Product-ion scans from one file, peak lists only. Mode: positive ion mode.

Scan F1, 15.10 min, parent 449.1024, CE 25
S (40-100%):
262.039,280.049,379.133
M (10-40%):
218.049,236.060,244.028,449.102
W (0-10%):
131.049,254.070,319.060,361.123,397.144,405.112

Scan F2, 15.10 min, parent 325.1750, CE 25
S (40-100%):
164.070,182.081
M (10-40%):
126.091
W (0-10%):
83.085,136.075,165.074,183.085

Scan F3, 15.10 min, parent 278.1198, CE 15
S (40-100%):
278.120
M (10-40%):
227.104
W (0-10%):
161.065,174.072,181.062,183.078,196.086,203.075,205.091,218.099,225.088,234.094,237.044,247.101,249.117,255.054,256.107,273.065

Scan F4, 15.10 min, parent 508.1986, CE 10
S (40-100%):
508.198
M (10-40%):
332.166

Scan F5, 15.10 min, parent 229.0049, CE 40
S (40-100%):
158.988
M (10-40%):
115.982
W (0-10%):
116.966,140.977,168.972

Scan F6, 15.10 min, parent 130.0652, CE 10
S (40-100%):
130.065
W (0-10%):
84.045

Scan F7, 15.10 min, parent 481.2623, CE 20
S (40-100%):
481.263
W (0-10%):
245.165,305.187,306.170,421.100,422.100

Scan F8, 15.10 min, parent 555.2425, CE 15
S (40-100%):
555.240

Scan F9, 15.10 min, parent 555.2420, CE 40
S (40-100%):
233.070,277.096,555.236
M (10-40%):
163.028,189.044,207.054,247.085,251.080,259.085,303.112,321.122,453.201,497.231
W (0-10%):
221.070,291.112,365.148,409.175,423.190

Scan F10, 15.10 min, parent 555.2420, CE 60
S (40-100%):
163.028,189.044,207.054,233.070
M (10-40%):
56.965,100.991,119.002,133.017,145.017,177.043,251.081,277.096
W (0-10%):
137.012,181.038,203.059,221.070,247.085,259.085

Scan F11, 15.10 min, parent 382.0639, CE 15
S (40-100%):
382.064
W (0-10%):
169.123,170.126,206.117,313.097,331.106,341.091,359.101

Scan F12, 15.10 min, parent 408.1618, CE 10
S (40-100%):
408.162
W (0-10%):
178.227

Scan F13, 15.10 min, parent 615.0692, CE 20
S (40-100%):
359.079,439.036
M (10-40%):
457.047
W (0-10%):
341.069,440.035

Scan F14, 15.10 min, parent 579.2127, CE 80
S (40-100%):
116.966,142.982
M (10-40%):
80.945,98.956,156.998,168.998,187.008
W (0-10%):
130.982,138.987,154.982,160.992,213.023

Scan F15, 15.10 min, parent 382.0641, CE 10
S (40-100%):
382.064
W (0-10%):
169.122,170.126,187.133,188.136,206.118,206.146,294.123,341.091,359.102,364.082

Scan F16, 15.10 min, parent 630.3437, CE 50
S (40-100%):
114.066

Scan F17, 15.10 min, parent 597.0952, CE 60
S (40-100%):
221.048,311.095,329.106,341.106,359.116
M (10-40%):
183.033,201.044,203.038,207.033,215.038,217.054,219.033,233.048,235.064,239.059,251.059,323.095,327.090

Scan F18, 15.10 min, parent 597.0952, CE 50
S (40-100%):
341.106,359.116
M (10-40%):
221.048,311.095,323.095,329.106
W (0-10%):
203.038,233.048,235.064,239.059,339.090,357.101,377.127,421.063,439.073

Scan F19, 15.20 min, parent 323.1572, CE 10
S (40-100%):
182.080
M (10-40%):
164.069
W (0-10%):
124.075

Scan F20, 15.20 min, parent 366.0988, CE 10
S (40-100%):
366.099
W (0-10%):
87.997,148.004,150.813,155.107,169.033,173.116,178.229,191.070,250.170,276.947,289.989,302.150,325.075,325.097

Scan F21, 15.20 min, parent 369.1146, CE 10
S (40-100%):
177.053

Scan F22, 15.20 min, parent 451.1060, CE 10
S (40-100%):
451.105
M (10-40%):
253.016
W (0-10%):
53.896,54.022,87.020,117.906,134.127,178.048,188.217,205.097,240.737,271.027,309.675,321.148,341.008,364.905,367.357,385.285

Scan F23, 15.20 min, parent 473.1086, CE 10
S (40-100%):
297.077,413.076,432.049
M (10-40%):
315.087,437.095
W (0-10%):
51.951,153.152,353.057,354.357,380.687,386.689,431.049,470.845

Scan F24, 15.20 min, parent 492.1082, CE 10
S (40-100%):
492.108
W (0-10%):
68.027,71.940,88.023,145.091,178.226,188.935,264.231,267.871,269.083,277.051,289.866,316.046,316.075,427.522,432.260,438.350

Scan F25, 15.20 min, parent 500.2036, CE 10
S (40-100%):
500.204
M (10-40%):
324.171
W (0-10%):
53.894,82.038,82.876,94.094,123.074,130.907,210.843,232.034,274.861,322.771,336.782,402.671,444.975,451.748

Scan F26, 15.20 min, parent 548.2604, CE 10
S (40-100%):
548.260
W (0-10%):
117.970,149.165,154.866,156.846,185.999,331.370,374.337,540.880

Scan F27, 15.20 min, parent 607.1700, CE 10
S (40-100%):
607.169
W (0-10%):
565.195,566.198,579.176

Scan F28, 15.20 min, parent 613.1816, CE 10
S (40-100%):
437.149
W (0-10%):
415.091,613.182

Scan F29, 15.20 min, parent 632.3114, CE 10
S (40-100%):
632.310
W (0-10%):
59.933,59.985,64.015,110.084,110.934,144.116,153.822,178.225,190.827,194.978,252.790,304.687,437.523,443.152,616.634

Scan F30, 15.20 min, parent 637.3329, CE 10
S (40-100%):
637.332
W (0-10%):
87.977,201.091,205.189,215.914,232.773,292.151,307.067,334.869,350.022,351.006,352.207,374.893,376.766,379.131,454.996,485.149,550.912

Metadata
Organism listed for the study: Homo sapiens
Data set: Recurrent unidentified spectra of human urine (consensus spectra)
